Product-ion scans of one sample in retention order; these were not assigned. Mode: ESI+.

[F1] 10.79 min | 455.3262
<pre>
130.9955, 0.23
156.9887, 0.31
157.0061, 0.20
175.0170, 1.00
176.0219, 0.20
198.0745, 0.22
230.1445, 0.28
252.8741, 0.34
320.8615, 0.20
330.1713, 0.25
415.3130, 0.55
424.2645, 0.21
438.2740, 0.21
453.5446, 0.23
</pre>

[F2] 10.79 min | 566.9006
<pre>
158.9622, 0.56
165.0128, 0.17
226.9518, 1.00
227.9596, 0.19
282.3292, 0.19
291.1987, 0.19
294.9369, 0.22
362.9253, 0.87
371.4142, 0.20
430.9157, 0.76
455.3392, 0.18
457.2138, 0.18
565.3112, 0.25
565.3792, 0.29
</pre>

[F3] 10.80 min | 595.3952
<pre>
138.1024, 0.13
171.0672, 0.14
175.1412, 0.13
226.9540, 0.22
232.1383, 0.15
337.2310, 0.14
516.4549, 0.13
519.3633, 0.35
520.3801, 0.25
521.3792, 0.16
525.2893, 0.28
592.4263, 0.15
593.3619, 0.19
593.4406, 1.00
</pre>

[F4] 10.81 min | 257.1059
<pre>
109.1047, 0.68
189.0520, 1.00
199.0926, 0.91
219.1039, 0.66
255.0797, 0.79
255.1160, 0.75
255.1932, 0.91
</pre>

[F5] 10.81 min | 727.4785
<pre>
146.0192, 0.53
165.1356, 0.52
213.1155, 0.57
243.1170, 0.55
309.1953, 0.94
311.1545, 0.62
311.9308, 0.55
320.8615, 1.00
321.2502, 0.53
493.3559, 0.75
526.8497, 0.54
670.5512, 0.55
685.4458, 0.75
686.4423, 0.80
</pre>

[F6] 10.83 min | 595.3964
<pre>
121.0624, 0.61
158.9621, 0.49
173.0798, 0.57
232.0927, 0.52
237.1374, 0.61
254.2786, 0.48
291.2427, 0.54
369.2350, 0.48
519.3556, 0.53
525.2850, 1.00
525.3323, 0.51
593.3257, 0.59
593.3640, 0.49
593.4394, 0.71
</pre>

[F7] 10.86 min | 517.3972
<pre>
213.1271, 0.38
226.9524, 0.70
235.0858, 0.39
237.1254, 0.40
240.1658, 0.38
310.0323, 0.38
383.2858, 0.35
391.2560, 0.36
441.3117, 0.64
447.9066, 0.55
477.3076, 1.00
478.3090, 0.50
503.3135, 0.38
515.3722, 0.51
</pre>

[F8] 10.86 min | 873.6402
<pre>
158.9628, 0.13
226.9508, 0.11
265.9579, 0.18
438.5050, 0.24
439.5055, 0.10
441.2975, 0.59
442.3035, 0.22
443.2994, 0.09
455.3111, 1.00
456.3120, 0.28
457.3263, 0.11
494.5648, 0.28
495.5703, 0.10
871.6495, 0.10
</pre>

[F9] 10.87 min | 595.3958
<pre>
184.8968, 0.82
217.1024, 0.35
226.9485, 0.49
259.1129, 0.39
266.1986, 0.39
287.1481, 0.52
311.3442, 0.39
320.8639, 0.38
415.2663, 0.36
456.3101, 0.60
469.2924, 0.36
489.8966, 0.39
525.2852, 1.00
554.2476, 0.36
</pre>

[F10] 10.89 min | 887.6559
<pre>
219.1040, 0.07
226.9527, 0.20
227.9521, 0.09
265.9715, 0.11
362.9305, 0.11
430.9123, 0.09
441.2937, 0.09
455.2687, 0.11
455.3106, 1.00
456.3173, 0.29
457.3307, 0.17
469.3033, 0.07
494.5616, 0.20
816.5337, 0.08
</pre>

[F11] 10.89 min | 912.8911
<pre>
226.9520, 0.09
233.1037, 0.05
265.9628, 0.11
455.3171, 0.07
456.3168, 0.06
461.3896, 0.05
464.3524, 0.05
475.3383, 0.05
478.3150, 0.07
480.5569, 0.06
491.3539, 0.05
494.5637, 1.00
495.2632, 0.05
495.5685, 0.37
</pre>

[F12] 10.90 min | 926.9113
<pre>
226.9517, 0.10
388.8498, 0.04
400.3654, 0.04
450.0071, 0.04
494.5652, 1.00
495.5706, 0.38
496.5733, 0.14
497.3960, 0.06
859.5275, 0.05
923.1318, 0.04
924.6198, 0.04
</pre>

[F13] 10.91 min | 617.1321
<pre>
223.0649, 0.44
253.2556, 0.45
281.0569, 0.44
283.0474, 0.53
297.0836, 0.93
300.0625, 0.65
356.0723, 0.61
441.2876, 0.48
613.3328, 0.48
614.3402, 1.00
614.3605, 0.80
615.3577, 0.50
615.4539, 0.66
615.5195, 0.61
</pre>

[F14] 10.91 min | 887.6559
<pre>
226.9524, 0.08
265.9618, 0.08
307.0961, 0.06
441.2933, 0.10
455.3138, 1.00
456.3147, 0.44
457.3186, 0.18
459.3409, 0.09
469.3316, 0.09
473.3323, 0.09
477.3065, 0.06
494.5650, 0.18
496.5671, 0.07
815.5198, 0.08
</pre>

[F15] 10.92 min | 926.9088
<pre>
158.9623, 0.06
226.9493, 0.13
278.1918, 0.05
362.9237, 0.06
418.2770, 0.04
455.2844, 0.04
494.5666, 1.00
495.5691, 0.36
496.5726, 0.06
508.5706, 0.06
613.4265, 0.05
859.5480, 0.05
922.6499, 0.07
923.6166, 0.04
</pre>

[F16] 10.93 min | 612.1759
<pre>
207.0325, 0.69
223.0639, 0.81
225.0447, 0.55
281.0482, 0.73
282.0494, 0.39
283.0469, 0.18
297.0826, 1.00
298.0829, 0.29
299.0635, 0.83
355.0714, 0.75
356.0699, 0.40
371.1007, 0.19
373.0833, 0.24
612.1735, 0.16
</pre>

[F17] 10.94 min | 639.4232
<pre>
158.9641, 1.00
159.0853, 0.51
217.1113, 0.52
226.9497, 0.57
231.1905, 0.54
232.9792, 0.52
290.1352, 0.61
303.0120, 0.60
333.2851, 0.60
430.9065, 0.54
569.3248, 0.59
636.0873, 0.53
636.4785, 0.84
637.0941, 0.76
</pre>

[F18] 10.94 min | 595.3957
<pre>
207.0345, 0.18
223.0629, 0.20
226.9519, 0.23
252.8774, 0.17
268.9957, 0.15
281.0496, 1.00
297.0823, 0.56
299.0629, 0.70
300.0626, 0.17
301.0501, 0.16
355.0712, 0.38
356.0715, 0.15
373.0846, 0.18
525.2872, 0.26
</pre>

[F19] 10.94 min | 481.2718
<pre>
115.0796, 0.16
127.1457, 0.13
155.1416, 0.12
161.0213, 0.13
175.0939, 0.12
339.2546, 0.16
364.7521, 0.16
403.2535, 0.15
403.3654, 0.13
413.2534, 0.14
441.2979, 1.00
442.3001, 0.37
478.2852, 0.20
478.4549, 0.17
</pre>

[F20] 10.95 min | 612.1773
<pre>
223.0642, 0.36
224.0648, 0.15
226.9500, 0.12
281.0539, 0.45
282.0507, 0.14
297.0837, 1.00
298.0808, 0.29
299.0621, 0.66
355.0709, 0.73
356.0719, 0.31
357.0713, 0.22
371.1044, 0.26
373.0847, 0.13
374.0943, 0.15
</pre>

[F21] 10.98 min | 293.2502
<pre>
100.0726, 0.06
140.1084, 0.06
141.1098, 0.06
143.1288, 0.06
158.9655, 0.62
160.1327, 1.00
161.1366, 0.09
226.9529, 0.48
247.1895, 0.06
250.9047, 0.05
273.2165, 0.22
291.1443, 0.13
291.1929, 0.17
291.2319, 0.08
</pre>

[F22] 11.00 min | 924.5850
<pre>
158.9645, 0.05
226.9477, 0.10
261.1279, 0.04
398.2271, 0.10
400.2424, 0.04
430.9227, 0.05
494.5639, 1.00
495.5678, 0.31
496.5596, 0.06
922.0086, 0.13
</pre>

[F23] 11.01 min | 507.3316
<pre>
137.1193, 0.42
254.1359, 0.45
337.1352, 0.42
373.2758, 0.92
437.2350, 1.00
439.1901, 0.43
442.3004, 0.49
461.3568, 0.56
468.3217, 0.41
504.3219, 0.39
505.3077, 0.43
505.3429, 0.46
505.3849, 0.82
505.5359, 0.58
</pre>

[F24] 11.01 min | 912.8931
<pre>
134.1066, 0.07
226.9500, 0.10
285.0167, 0.07
335.1602, 0.12
442.2969, 0.11
456.3409, 0.09
494.5658, 1.00
495.5692, 0.53
496.5732, 0.13
655.4438, 0.08
697.4163, 0.07
832.4832, 0.08
852.7649, 0.07
909.6444, 0.15
</pre>

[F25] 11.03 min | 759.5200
<pre>
226.9497, 0.37
287.1508, 0.14
311.1750, 0.14
341.0234, 0.16
355.2138, 0.13
361.1997, 1.00
363.1936, 0.15
399.2396, 0.15
655.4467, 0.12
727.1370, 0.14
756.0461, 0.14
756.4675, 0.22
757.4742, 0.14
757.5263, 0.31
</pre>

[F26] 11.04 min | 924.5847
<pre>
95.0874, 0.04
226.9524, 0.15
243.9428, 0.04
371.1024, 0.06
398.2209, 0.04
441.3031, 0.07
445.1198, 0.04
494.4295, 0.05
494.5653, 1.00
495.5663, 0.33
496.5684, 0.07
650.8718, 0.05
922.0125, 0.15
923.0220, 0.08
</pre>

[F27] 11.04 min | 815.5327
<pre>
133.0991, 0.44
165.1276, 0.70
226.9498, 1.00
259.0868, 0.41
270.9759, 0.42
301.2160, 0.46
336.8102, 0.42
455.3240, 0.44
468.3779, 0.45
747.5165, 0.48
780.4908, 0.51
812.6104, 0.42
813.5179, 0.53
813.5535, 0.59
</pre>

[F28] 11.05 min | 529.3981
<pre>
139.0746, 0.46
166.0856, 0.46
208.1506, 0.42
214.1217, 0.50
222.7984, 0.48
226.9518, 1.00
231.0964, 0.41
468.3571, 0.50
469.3309, 0.42
492.3409, 0.52
526.2954, 0.62
526.8403, 0.47
527.2900, 0.57
527.3651, 0.92
</pre>

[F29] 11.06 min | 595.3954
<pre>
150.1306, 0.43
179.0686, 0.37
184.8859, 0.62
207.1025, 0.41
277.0772, 0.44
299.1374, 0.41
362.9286, 0.43
391.9008, 0.44
457.3334, 0.56
458.3334, 0.48
459.0324, 0.43
525.2902, 1.00
526.2878, 0.37
593.3947, 0.75
</pre>

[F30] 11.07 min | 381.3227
<pre>
130.9651, 0.15
144.0945, 0.15
161.1171, 0.16
213.1248, 0.20
227.1413, 0.16
231.1176, 0.14
250.1706, 0.14
255.2226, 0.15
259.1460, 0.21
315.2131, 0.25
342.2217, 1.00
343.2245, 0.15
344.2220, 0.34
379.2024, 0.17
</pre>

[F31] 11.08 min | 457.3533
<pre>
120.9677, 0.09
233.0918, 0.46
345.2165, 1.00
346.2197, 0.15
455.3133, 0.70
</pre>

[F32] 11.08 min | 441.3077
<pre>
124.1163, 0.08
223.1669, 0.08
232.9122, 0.08
348.7517, 0.09
353.2332, 0.08
372.1619, 0.09
373.1575, 0.08
403.2940, 0.47
411.3701, 0.08
438.2359, 0.28
438.5020, 1.00
439.2371, 0.08
439.3268, 0.08
439.5036, 0.69
</pre>

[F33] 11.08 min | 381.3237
<pre>
49.0194, 0.12
93.0685, 0.10
185.1288, 0.11
197.1330, 0.26
214.1303, 0.33
223.1486, 0.13
228.1502, 0.11
239.1429, 0.16
241.1553, 0.25
256.2697, 0.10
315.2117, 0.22
342.2205, 1.00
343.2248, 0.22
344.2266, 0.24
</pre>

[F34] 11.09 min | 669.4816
<pre>
158.9647, 0.79
158.9848, 0.49
226.9496, 0.99
265.9628, 0.47
283.2627, 0.86
284.2691, 0.65
362.9288, 0.64
401.9378, 0.59
430.9103, 0.61
599.3228, 0.48
639.4495, 0.56
667.4081, 0.58
667.5018, 0.61
667.5461, 1.00
</pre>

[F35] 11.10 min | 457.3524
<pre>
115.0773, 0.06
120.9647, 0.08
201.0375, 0.06
212.1780, 0.06
233.0875, 0.08
316.1605, 0.06
345.2184, 0.13
352.2839, 0.06
375.2361, 0.07
398.9128, 0.06
455.2705, 0.09
455.3140, 1.00
455.3899, 0.06
455.4910, 0.06
</pre>

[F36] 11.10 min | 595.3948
<pre>
135.0788, 0.55
188.8029, 0.59
189.0929, 0.61
226.9574, 0.90
243.1357, 0.60
252.8783, 0.55
347.1961, 0.57
351.2274, 0.78
460.9274, 0.64
525.2812, 0.99
526.2856, 1.00
527.3063, 0.66
590.3676, 0.60
593.3893, 0.67
</pre>

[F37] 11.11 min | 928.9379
<pre>
155.1092, 0.07
226.9511, 0.24
299.2303, 0.08
301.1715, 0.08
456.2184, 0.09
469.3281, 0.09
494.5667, 1.00
495.5702, 0.52
496.5735, 0.10
566.8932, 0.10
651.9191, 0.08
798.8173, 0.09
859.5120, 0.08
926.6253, 0.08
</pre>

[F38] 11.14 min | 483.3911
<pre>
215.2646, 0.11
255.2891, 0.08
256.2646, 0.09
278.9485, 0.08
294.3105, 0.08
329.1845, 0.10
441.2956, 0.29
442.3012, 0.11
449.4509, 0.08
480.5133, 0.23
481.2646, 1.00
481.4159, 0.10
481.4709, 0.08
481.5180, 0.32
</pre>

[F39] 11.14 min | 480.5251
<pre>
142.1706, 0.18
228.2342, 0.16
256.2635, 0.26
284.3018, 0.17
337.1136, 0.19
399.1958, 0.18
417.2999, 0.17
438.3652, 0.18
441.2970, 1.00
442.2974, 0.54
442.3491, 0.16
477.3160, 0.31
477.7403, 0.28
478.2711, 0.16
</pre>

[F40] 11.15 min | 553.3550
<pre>
122.0957, 0.06
171.0643, 0.04
441.2149, 0.17
442.2180, 0.05
497.2789, 1.00
498.2816, 0.53
499.2837, 0.12
550.4206, 0.05
550.6242, 0.22
551.3546, 0.29
551.4266, 0.07
551.4621, 0.04
551.6345, 0.08
</pre>

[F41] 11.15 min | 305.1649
<pre>
143.9868, 0.55
187.1438, 0.53
260.2412, 0.62
303.1022, 0.91
303.1377, 1.00
303.1747, 0.74
</pre>

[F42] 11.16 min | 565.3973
<pre>
127.0284, 0.24
136.1197, 0.21
158.9620, 0.31
165.0841, 0.26
187.1144, 0.21
226.9498, 1.00
275.3173, 0.21
294.9388, 0.32
311.1623, 0.59
362.9261, 0.54
430.9136, 0.86
547.3668, 0.25
563.3773, 0.30
563.4627, 0.26
</pre>

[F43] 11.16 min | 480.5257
<pre>
109.1003, 0.15
141.1638, 0.13
171.0018, 0.13
228.2359, 0.21
231.1112, 0.13
254.2851, 0.13
256.2641, 0.62
312.3310, 0.21
433.3108, 0.17
439.3279, 0.29
441.2952, 1.00
442.3025, 0.25
477.3045, 0.16
478.3883, 0.15
</pre>

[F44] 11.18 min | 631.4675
<pre>
158.9929, 0.71
175.1852, 0.34
177.0852, 0.88
226.9942, 0.65
275.2165, 0.60
276.2266, 0.38
299.2601, 0.44
303.2151, 0.38
304.2230, 0.39
334.2318, 0.47
362.9953, 1.00
430.9955, 0.57
614.5579, 0.47
629.5677, 0.38
</pre>

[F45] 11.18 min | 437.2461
<pre>
132.1118, 0.32
135.1302, 0.32
167.1580, 0.38
186.1277, 0.39
195.2098, 0.33
250.1272, 0.43
284.3566, 0.32
315.1659, 0.36
364.3504, 0.36
369.1643, 0.40
420.4516, 0.33
434.3722, 0.97
435.3753, 1.00
435.4203, 0.43
</pre>

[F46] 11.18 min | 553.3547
<pre>
131.0958, 0.08
132.9917, 0.09
137.1365, 0.12
171.0921, 0.09
173.1130, 0.09
219.0986, 0.08
402.0164, 0.08
411.2509, 0.10
446.4623, 0.09
497.3687, 0.39
498.3728, 0.19
550.7310, 0.36
551.4621, 1.00
551.7332, 0.22
</pre>

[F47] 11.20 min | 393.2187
<pre>
141.1380, 0.64
149.0839, 0.54
159.0245, 0.56
172.1788, 0.51
182.9621, 0.49
227.0392, 1.00
227.0818, 0.67
282.3342, 0.70
309.3458, 0.49
343.3315, 0.53
362.8381, 0.55
390.3833, 0.54
390.4130, 0.76
391.4316, 0.76
</pre>

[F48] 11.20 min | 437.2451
<pre>
109.1425, 0.36
172.1996, 0.41
184.9634, 0.38
201.1177, 0.54
221.1640, 0.39
321.2617, 0.37
329.0876, 0.35
353.2568, 0.44
357.3727, 0.41
374.4094, 0.44
398.4882, 0.68
434.4561, 1.00
435.3750, 0.36
435.4586, 0.50
</pre>

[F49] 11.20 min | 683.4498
<pre>
176.1848, 0.56
227.0424, 0.97
266.0768, 0.56
271.2741, 0.55
295.2512, 0.57
297.2932, 0.60
301.3255, 1.00
321.9199, 0.63
448.0744, 0.65
617.7037, 0.57
679.7417, 0.73
681.5984, 0.55
681.6436, 0.64
681.8182, 0.80
</pre>

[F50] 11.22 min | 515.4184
<pre>
131.1372, 0.04
133.1139, 0.05
188.9496, 0.04
193.1936, 0.99
194.1978, 0.20
227.0404, 0.06
237.2012, 1.00
238.2086, 0.27
239.2057, 0.08
380.0619, 0.06
513.5406, 0.05
</pre>

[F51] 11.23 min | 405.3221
<pre>
91.0132, 0.62
135.0558, 0.67
163.1385, 0.43
184.9599, 0.74
190.1527, 0.38
267.0747, 0.41
271.0841, 0.80
335.3605, 0.45
337.2784, 0.56
402.3894, 0.48
403.2407, 0.44
403.3111, 1.00
403.3885, 0.39
405.3268, 0.71
</pre>

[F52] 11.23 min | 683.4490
<pre>
126.1101, 0.37
129.1186, 0.43
228.0410, 0.40
267.2341, 0.39
311.0286, 0.39
376.3764, 0.39
493.4955, 0.41
549.6160, 0.43
613.5828, 0.49
664.6733, 0.37
665.0120, 0.37
680.8210, 0.67
681.6739, 0.46
681.8251, 1.00
</pre>

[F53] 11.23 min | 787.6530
<pre>
159.0248, 0.14
227.0373, 0.17
257.0605, 0.09
376.4189, 0.09
405.4686, 1.00
406.4681, 0.37
423.4887, 0.24
424.4901, 0.17
515.5954, 0.10
584.1072, 0.10
764.1252, 0.10
784.5016, 0.09
784.8194, 0.12
785.8221, 0.15
</pre>

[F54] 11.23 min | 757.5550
<pre>
106.9927, 0.64
110.1472, 0.63
199.1468, 0.60
227.0391, 1.00
244.0401, 0.70
266.0635, 0.83
294.2296, 0.71
319.3550, 0.69
491.4874, 0.60
537.1168, 0.68
665.4382, 0.61
734.2818, 0.67
753.9419, 0.67
755.7413, 0.96
</pre>

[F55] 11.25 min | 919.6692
<pre>
305.2545, 0.59
353.2948, 0.48
377.3020, 0.72
389.3823, 0.62
395.3559, 0.47
405.3793, 0.68
446.3931, 0.48
531.5317, 0.45
565.5525, 0.46
573.5568, 0.74
617.6065, 0.69
659.7003, 0.77
673.6948, 0.72
817.8588, 1.00
</pre>

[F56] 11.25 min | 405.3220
<pre>
135.0545, 0.58
166.1496, 0.50
176.1399, 0.53
266.0671, 0.60
292.0009, 0.45
337.2655, 1.00
338.3633, 0.54
339.2352, 0.51
346.3995, 0.45
359.1736, 0.45
364.2994, 0.46
365.3144, 0.55
403.3270, 0.68
403.4636, 0.55
</pre>

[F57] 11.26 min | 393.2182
<pre>
109.1054, 1.00
143.1433, 0.68
149.0785, 0.72
157.1464, 0.44
159.1715, 0.44
201.2392, 0.53
217.2446, 0.48
227.0368, 0.88
295.3607, 0.50
299.3572, 0.52
315.3859, 0.45
336.2832, 0.54
390.4098, 0.71
391.4018, 0.49
</pre>

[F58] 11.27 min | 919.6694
<pre>
405.3794, 0.33
475.5268, 0.38
478.4520, 0.30
513.5120, 0.36
522.7945, 0.31
531.5320, 0.47
571.5420, 0.36
573.5532, 0.39
589.5587, 1.00
590.5665, 0.32
659.7025, 0.49
715.7141, 0.65
716.7141, 0.30
818.9002, 0.32
</pre>

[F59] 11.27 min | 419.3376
<pre>
147.0391, 0.69
215.0468, 0.51
217.0010, 0.46
219.1938, 0.52
227.0396, 0.83
265.2818, 0.53
335.3054, 0.48
349.3117, 1.00
353.3052, 0.59
361.3456, 0.52
375.3495, 0.48
416.3795, 0.67
417.3091, 0.65
417.4972, 0.52
</pre>

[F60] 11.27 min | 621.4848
<pre>
211.1449, 0.21
235.2205, 1.00
236.2222, 0.15
269.2386, 0.20
291.3024, 0.21
293.3195, 0.16
449.4955, 0.18
547.6061, 0.35
604.6965, 0.19
618.6888, 0.23
619.6015, 0.23
619.6373, 0.15
619.6735, 0.37
619.7174, 0.23
</pre>

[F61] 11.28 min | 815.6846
<pre>
151.1929, 0.05
209.1162, 0.09
259.2284, 0.05
291.2902, 0.04
402.4292, 0.05
419.4880, 1.00
420.4901, 0.41
421.4988, 0.10
437.5064, 0.34
438.5099, 0.16
602.7787, 0.05
610.6722, 0.05
811.8177, 0.05
813.8444, 0.05
</pre>

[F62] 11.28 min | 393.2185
<pre>
97.1006, 0.34
109.1055, 1.00
123.1328, 0.35
143.1598, 0.35
145.1470, 0.34
159.0254, 0.53
189.1945, 0.36
189.2340, 0.36
197.2159, 0.38
217.2428, 0.34
227.0380, 0.54
229.2445, 0.39
245.2010, 0.37
391.4193, 0.63
</pre>

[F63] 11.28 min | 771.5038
<pre>
159.0256, 0.32
223.1470, 0.34
225.1422, 0.27
227.0401, 0.86
285.1176, 0.33
299.1696, 0.26
371.2432, 1.00
431.0800, 0.50
445.2864, 0.27
453.4645, 0.26
503.2921, 0.25
519.3353, 0.25
567.1130, 0.38
768.8192, 0.26
</pre>

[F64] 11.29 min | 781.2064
<pre>
223.1478, 0.27
227.0363, 0.33
267.1015, 0.26
281.1550, 0.47
341.1511, 0.32
355.2105, 0.29
356.2086, 0.37
357.2008, 0.40
371.2433, 1.00
372.2493, 0.40
373.2447, 0.71
445.2875, 0.33
446.2930, 0.34
448.2954, 0.34
</pre>

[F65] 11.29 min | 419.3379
<pre>
130.0406, 0.83
149.0783, 0.55
150.0910, 0.88
156.1920, 0.55
219.1760, 0.52
227.0395, 0.71
281.1144, 0.53
293.2500, 0.49
295.6751, 0.67
321.2698, 0.49
337.2616, 0.51
349.3283, 1.00
353.3124, 0.49
417.4051, 0.49
</pre>

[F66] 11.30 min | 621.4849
<pre>
122.1472, 0.12
155.1068, 0.13
235.2199, 0.22
367.3329, 0.12
394.4234, 0.12
407.4330, 0.18
463.5329, 0.13
477.5373, 0.18
535.6083, 0.21
547.6046, 1.00
548.6108, 0.41
549.6150, 0.13
604.6968, 0.16
619.6342, 0.26
</pre>

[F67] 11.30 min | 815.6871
<pre>
122.1406, 0.40
150.1823, 0.65
227.0397, 0.65
281.1578, 0.56
285.2947, 0.50
397.1676, 0.39
419.4868, 1.00
420.4888, 0.50
437.5140, 0.53
455.4883, 0.44
471.5490, 0.38
611.0604, 0.41
676.6255, 0.42
813.7891, 0.60
</pre>

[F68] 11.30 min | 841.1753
<pre>
208.1099, 0.43
227.0387, 1.00
295.0507, 0.38
300.1782, 0.40
355.2043, 0.48
357.1997, 0.44
359.2108, 0.40
363.0689, 0.42
402.1495, 0.39
431.0766, 0.39
565.2751, 0.40
771.7866, 0.36
838.8464, 0.36
838.9129, 0.43
</pre>

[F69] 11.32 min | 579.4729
<pre>
179.1731, 0.25
222.2434, 1.00
223.2516, 0.37
237.2314, 0.42
251.2601, 0.22
253.2744, 0.20
267.2591, 0.86
268.2653, 0.29
269.2776, 0.38
291.3064, 0.64
333.4016, 0.19
533.6583, 0.36
576.6290, 0.17
577.5972, 0.17
</pre>

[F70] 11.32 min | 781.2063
<pre>
227.0370, 1.00
239.1854, 0.45
285.1099, 0.42
359.1757, 0.74
373.2490, 0.43
374.2434, 0.56
374.3782, 0.41
430.2495, 0.54
460.1006, 0.41
499.1814, 0.45
504.3041, 0.44
613.5709, 0.47
714.2684, 0.50
744.2438, 0.46
</pre>

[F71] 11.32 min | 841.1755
<pre>
227.0394, 1.00
239.1823, 0.46
243.1885, 0.59
283.1526, 0.41
295.2133, 0.40
360.1714, 0.57
402.1412, 0.66
431.0775, 0.69
476.2070, 0.47
505.2862, 0.63
567.1052, 0.76
680.8156, 0.45
771.7858, 0.84
837.9008, 0.39
</pre>

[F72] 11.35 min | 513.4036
<pre>
226.9985, 0.32
235.1414, 1.00
236.1427, 0.25
309.0866, 0.14
346.1919, 0.14
469.4522, 0.62
470.4588, 0.47
471.4556, 0.28
473.2061, 0.14
475.0281, 0.14
510.6518, 0.34
510.6993, 0.21
511.3789, 0.20
511.4704, 0.19
</pre>

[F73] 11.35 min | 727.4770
<pre>
193.1188, 0.47
246.1739, 0.50
262.1992, 0.50
273.1977, 0.56
281.1940, 0.48
313.2337, 0.59
331.2466, 0.46
386.3343, 0.46
477.4498, 0.46
494.6581, 0.68
555.5306, 0.46
621.5844, 0.72
622.5891, 0.86
685.5622, 1.00
</pre>

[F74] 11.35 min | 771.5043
<pre>
226.9941, 1.00
266.0270, 0.36
363.0044, 0.26
430.9974, 0.31
456.9356, 0.27
471.3247, 0.26
498.9927, 0.44
500.0036, 0.38
566.9941, 0.42
768.6797, 0.30
769.5822, 0.32
769.6471, 0.35
769.6821, 0.55
769.8805, 0.34
</pre>

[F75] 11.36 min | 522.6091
<pre>
131.0889, 0.40
184.8877, 0.53
280.1132, 0.46
320.8628, 0.43
349.1977, 0.42
455.3127, 0.73
464.5214, 0.56
480.5119, 1.00
486.8090, 0.44
514.4712, 0.42
519.3979, 0.56
520.3159, 0.44
520.4036, 0.72
520.5826, 0.78
</pre>

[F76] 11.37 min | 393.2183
<pre>
133.0741, 0.56
133.1039, 0.53
149.0235, 1.00
158.9596, 0.74
161.1323, 0.65
162.0987, 0.65
182.1039, 0.60
203.1253, 0.56
205.0841, 0.51
226.9484, 0.97
231.1357, 0.56
323.1719, 0.55
390.2622, 1.00
391.3691, 0.68
</pre>

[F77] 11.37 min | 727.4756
<pre>
150.0895, 0.34
178.0979, 0.35
187.0760, 0.35
194.9945, 0.35
219.0919, 0.47
226.9464, 0.43
234.1255, 0.34
331.1509, 1.00
386.2600, 0.53
420.8771, 0.35
683.5134, 0.35
685.4246, 0.60
724.5154, 0.34
725.5064, 0.36
</pre>

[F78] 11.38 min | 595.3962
<pre>
145.0995, 0.53
151.1176, 0.45
184.8913, 0.45
186.0838, 0.45
328.0772, 0.43
350.2733, 0.42
362.9355, 0.42
420.8874, 0.45
427.3195, 0.43
474.2846, 0.42
495.5504, 0.42
525.2899, 1.00
592.5116, 0.44
593.4178, 0.48
</pre>

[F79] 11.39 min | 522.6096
<pre>
184.8918, 1.00
255.2884, 0.90
282.3293, 0.64
283.3177, 0.53
388.3280, 0.57
436.5030, 0.52
445.3978, 0.51
480.5178, 0.90
481.3469, 0.53
503.3068, 0.80
518.8575, 0.52
519.3915, 0.62
520.3174, 0.84
520.6649, 0.55
</pre>

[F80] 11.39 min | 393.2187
<pre>
149.1353, 0.49
167.0360, 0.71
174.1235, 0.58
198.1278, 0.53
226.9526, 0.87
227.1804, 0.51
241.1598, 0.62
325.2754, 0.56
345.2597, 0.60
390.2584, 0.68
390.3778, 0.79
391.1882, 1.00
391.2528, 0.92
391.7079, 0.70
</pre>

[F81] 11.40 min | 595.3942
<pre>
136.0845, 0.50
174.1024, 0.41
214.1160, 0.43
216.1475, 0.52
226.9457, 0.52
229.1223, 0.43
252.8806, 0.58
362.9185, 0.69
489.3724, 0.45
492.5460, 0.40
525.2892, 1.00
526.2921, 0.45
554.3646, 0.62
593.1596, 0.65
</pre>

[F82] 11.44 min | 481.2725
<pre>
226.2452, 0.20
226.9731, 0.17
228.2431, 0.17
231.2535, 0.18
259.2855, 0.19
315.1677, 0.19
436.4963, 0.20
438.3776, 0.17
441.2979, 1.00
442.3002, 0.27
478.9807, 0.23
479.3689, 0.42
479.4405, 0.29
479.7606, 0.18
</pre>

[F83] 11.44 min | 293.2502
<pre>
112.0763, 0.09
120.0833, 0.07
140.1082, 0.09
142.1253, 0.05
158.1255, 0.08
158.9633, 0.47
160.1348, 1.00
161.1341, 0.08
224.8733, 0.07
226.9530, 0.45
253.1410, 0.08
273.2165, 0.11
291.1567, 0.07
291.1934, 0.08
</pre>

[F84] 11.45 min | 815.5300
<pre>
133.0992, 0.53
150.1315, 1.00
226.9499, 0.58
238.1742, 0.57
387.3085, 0.53
413.2323, 0.66
474.9301, 0.51
494.5639, 0.61
564.3653, 0.50
665.5454, 0.52
812.1230, 0.58
812.6887, 0.65
813.5457, 0.64
813.7339, 0.68
</pre>

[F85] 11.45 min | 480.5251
<pre>
96.0914, 0.16
147.1202, 0.18
217.1079, 0.16
240.2702, 0.16
261.2697, 0.20
276.1469, 0.16
308.2962, 0.19
410.1595, 0.18
413.2768, 0.24
439.3490, 0.18
441.2968, 1.00
442.2964, 0.17
456.8643, 0.16
468.5591, 0.18
</pre>

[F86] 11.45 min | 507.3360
<pre>
119.0866, 0.13
227.2701, 0.10
254.2781, 0.18
421.2238, 0.12
437.2412, 0.23
438.2401, 0.11
441.2920, 0.15
467.3398, 0.13
469.3295, 0.14
504.3053, 0.13
505.1427, 0.11
505.3081, 0.16
505.5433, 0.61
507.3293, 1.00
</pre>

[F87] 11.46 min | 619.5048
<pre>
149.0918, 0.09
207.0987, 1.00
208.1036, 0.12
209.1024, 0.07
226.9531, 0.04
235.1984, 0.05
291.1935, 0.11
292.1992, 0.07
293.2093, 0.13
304.2720, 0.09
447.3796, 0.06
519.3610, 0.09
616.4630, 0.04
617.4715, 0.17
</pre>

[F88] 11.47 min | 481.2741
<pre>
149.0210, 0.19
217.1139, 0.21
238.1190, 0.17
253.2583, 0.18
254.2866, 0.28
256.2630, 0.27
278.1547, 0.19
282.3156, 0.18
303.2790, 0.17
305.2778, 0.20
322.2310, 0.26
441.2959, 1.00
442.2972, 0.27
474.8176, 0.16
</pre>

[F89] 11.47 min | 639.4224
<pre>
150.1260, 0.60
226.9518, 0.92
229.0848, 1.00
255.2288, 0.59
271.1531, 0.55
283.2606, 0.97
317.2213, 0.60
383.2229, 0.60
457.2985, 0.54
476.1021, 0.60
569.3176, 0.55
636.4279, 0.54
637.3925, 0.70
637.4496, 0.58
</pre>

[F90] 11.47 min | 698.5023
<pre>
165.1303, 0.37
226.9529, 0.84
283.0938, 1.00
284.0973, 0.51
311.3028, 0.52
358.2177, 0.40
421.3078, 0.39
430.9128, 0.74
499.3629, 0.35
517.3768, 0.38
651.4716, 0.42
695.4662, 0.71
696.5032, 0.71
696.5989, 0.34
</pre>

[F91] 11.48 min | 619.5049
<pre>
149.0931, 0.23
207.0995, 1.00
208.1026, 0.14
226.9537, 0.12
291.1933, 0.40
293.2074, 0.35
304.2726, 0.29
447.3800, 0.32
448.3902, 0.17
519.3526, 0.14
573.4777, 0.12
616.4609, 0.15
617.4242, 0.12
617.4726, 0.26
</pre>

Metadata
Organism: Cyanobacteria
MS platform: maXis
Preparation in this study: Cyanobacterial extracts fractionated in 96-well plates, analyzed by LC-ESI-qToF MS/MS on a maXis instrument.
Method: LC-ESI-qToF MS/MS, maXis
Project: Cyanobacteria
